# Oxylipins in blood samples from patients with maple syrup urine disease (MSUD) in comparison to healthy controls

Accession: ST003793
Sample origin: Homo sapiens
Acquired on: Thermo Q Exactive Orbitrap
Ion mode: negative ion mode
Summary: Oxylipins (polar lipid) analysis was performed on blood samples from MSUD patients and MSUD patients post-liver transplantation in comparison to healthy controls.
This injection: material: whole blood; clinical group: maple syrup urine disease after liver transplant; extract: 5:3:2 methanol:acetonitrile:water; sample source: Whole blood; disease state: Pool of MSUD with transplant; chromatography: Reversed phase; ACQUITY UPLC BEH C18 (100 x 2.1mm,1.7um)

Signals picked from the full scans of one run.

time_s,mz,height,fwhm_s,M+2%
37,382.849,2.9e5,3,-
37,164.071,2.8e5,8,-
37,212.020,2.4e5,7,-
37,488.730,2.3e5,3,-
37,211.001,2.3e5,3,-
37,198.074,2.2e5,4,-
37,172.027,2.1e5,4,-
37,187.014,2.1e5,4,-
37,418.929,2.0e5,2,-
37,218.873,1.6e5,2,-
38,305.070,5.2e5,4,-
38,434.904,3.8e5,4,-
38,430.962,3.4e5,3,-
38,472.755,2.9e5,3,-
38,742.069,2.8e5,3,-
38,429.058,2.2e5,3,-
38,181.050,2.0e5,3,-
38,241.012,1.9e5,1,-
38,176.935,1.8e5,2,-
38,414.797,3.3e5,4,-
38,276.825,3.2e5,5,-
38,450.878,3.2e5,3,-
38,217.012,2.9e5,4,-
38,352.755,2.8e5,4,-
38,687.056,2.7e5,3,-
38,304.906,2.7e5,2,-
38,393.006,2.7e5,4,-
38,543.945,2.6e5,3,-
38,504.895,2.6e5,3,-
38,448.005,2.4e5,3,-
38,220.871,1.9e5,5,-
38,462.727,1.9e5,3,-
38,436.901,1.9e5,1,-
38,378.765,1.9e5,3,-
38,404.952,5.0e5,4,-
38,460.930,4.9e5,5,-
38,164.956,4.3e5,4,-
38,261.073,4.2e5,4,-
38,671.084,4.1e5,4,-
38,522.866,3.6e5,3,-
38,354.062,3.5e5,3,-
38,514.861,3.5e5,5,-
38,536.842,3.5e5,3,-
38,209.066,3.1e5,7,-
38,386.870,3.0e5,3,-
38,596.798,3.0e5,4,-
38,408.852,2.9e5,2,-
38,463.978,2.9e5,3,-
38,464.907,2.9e5,3,-
38,643.113,2.8e5,2,-
38,470.669,2.7e5,4,-
38,308.916,2.6e5,3,-
38,275.018,2.5e5,5,-
38,681.068,2.5e5,1,-
38,670.731,2.5e5,3,-
38,390.975,2.3e5,1,-
38,654.757,2.2e5,3,-
38,250.833,2.0e5,2,-
38,576.814,2.0e5,2,-
38,527.971,1.7e5,2,-
38,203.082,1.7e5,3,-
39,458.929,5.1e5,5,-
39,520.868,4.4e5,3,-
39,574.817,4.2e5,4,-
39,261.038,3.8e5,5,-
39,214.048,3.8e5,9,-
39,478.902,3.7e5,4,-
39,388.995,3.7e5,5,-
39,161.993,3.6e5,6,-
39,188.045,3.3e5,6,-
39,180.930,3.3e5,4,-
39,357.030,3.3e5,4,-
39,556.845,3.2e5,4,-
39,362.051,3.2e5,4,-
39,516.858,3.2e5,5,-
39,394.739,3.1e5,5,-
39,448.934,3.1e5,4,-
39,462.928,3.1e5,5,-
39,164.947,3.1e5,3,-
39,448.999,3.0e5,3,-
39,538.840,2.8e5,3,-
39,154.918,2.8e5,3,-
39,190.038,2.7e5,6,-
39,466.939,2.6e5,5,-
39,276.845,2.4e5,3,-
39,580.825,2.4e5,3,-
39,612.772,2.2e5,2,-
39,261.028,2.2e5,4,-
39,340.749,2.0e5,3,-
39,632.776,2.0e5,4,-
39,540.871,1.9e5,2,-
39,549.168,1.9e5,3,-
39,502.882,1.8e5,3,-
39,452.983,1.8e5,3,-
39,260.872,1.7e5,4,-
39,672.729,1.7e5,2,-
39,287.052,3.4e5,6,-
39,310.151,2.4e5,5,-
39,371.024,2.2e5,3,-
39,387.115,2.0e5,4,-
39,236.978,1.9e5,4,-
39,266.796,5.0e5,5,-
39,476.905,3.7e5,5,-
39,250.843,3.3e5,5,-
39,344.723,2.9e5,5,-
39,494.905,2.0e5,7,-
39,578.827,1.8e5,3,-
40,558.844,3.6e5,5,-
40,203.995,3.4e5,5,-
40,340.729,3.3e5,5,-
40,426.980,3.3e5,5,-
40,422.970,2.9e5,9,-
40,468.672,2.9e5,5,-
40,322.804,2.8e5,4,-
40,410.713,2.7e5,5,-
40,350.758,2.6e5,4,-
40,142.914,2.4e5,5,-
40,325.125,2.3e5,5,-
40,392.743,2.3e5,4,-
40,544.602,2.0e5,4,-
40,252.840,2.0e5,4,-
40,172.898,4.6e5,9,-
40,188.020,4.5e5,6,-
40,419.989,4.4e5,9,-
40,292.807,4.3e5,5,-
40,460.640,4.3e5,4,-
40,181.071,4.1e5,6,-
40,218.994,4.0e5,6,-
40,254.817,3.6e5,5,-
40,444.952,3.5e5,5,-
40,266.817,3.5e5,5,-
40,476.614,3.2e5,4,-
40,382.713,2.9e5,4,-
40,404.015,2.9e5,9,-
40,474.617,2.9e5,3,-
40,516.887,2.8e5,3,-
40,330.746,2.8e5,5,-
40,406.995,2.8e5,10,-
40,368.737,2.8e5,5,-
40,270.791,2.7e5,5,-
40,572.819,2.6e5,4,-
40,268.814,2.6e5,3,-
40,192.863,2.5e5,5,-
40,518.884,2.3e5,4,-
40,398.687,2.3e5,3,-
40,496.904,2.2e5,3,-
40,218.874,2.1e5,2,-
40,324.775,2.0e5,2,-
40,244.921,2.0e5,3,-
40,560.841,1.9e5,2,-
40,164.953,4.9e5,6,-
40,156.924,4.9e5,9,-
40,242.923,4.8e5,5,-
40,400.684,4.5e5,5,-
40,402.681,4.5e5,3,-
40,104.034,4.2e5,8,-
40,176.009,4.2e5,6,-
40,160.914,3.6e5,5,-
40,205.017,3.5e5,6,-
40,176.889,3.5e5,6,-
40,189.004,3.3e5,5,-
40,296.801,3.2e5,5,-
40,220.082,2.8e5,5,-
40,326.772,2.6e5,3,-
40,452.698,2.4e5,5,-
40,238.842,2.4e5,5,-
40,284.099,2.2e5,2,-
40,542.605,2.0e5,4,-
40,194.860,2.0e5,4,-
40,534.860,2.0e5,2,-
40,468.936,1.9e5,2,-
41,386.708,3.5e5,5,-
41,182.946,2.3e5,3,-
41,220.991,1.6e5,3,-
41,298.114,3.3e5,4,-
41,239.077,2.0e5,5,-
41,446.617,4.9e5,3,-
41,384.711,4.8e5,5,-
41,241.960,4.5e5,7,-
41,208.845,4.2e5,4,-
41,616.448,3.7e5,2,-
41,262.759,3.6e5,4,-
41,518.599,3.2e5,3,-
41,320.764,2.9e5,6,-
41,444.666,2.8e5,2,-
41,270.798,2.7e5,4,-
41,131.034,2.7e5,4,-
41,230.810,2.6e5,4,-
41,516.602,2.6e5,2,-
41,380.721,2.6e5,5,-
41,160.940,2.6e5,5,-
41,462.638,2.5e5,3,-
41,477.921,2.3e5,2,-
41,550.550,2.2e5,3,-
41,305.064,1.8e5,4,-
42,642.458,5.3e5,2,-
42,660.430,5.2e5,2,-
42,401.991,5.2e5,5,-
42,580.505,5.1e5,2,-
42,596.480,4.9e5,2,-
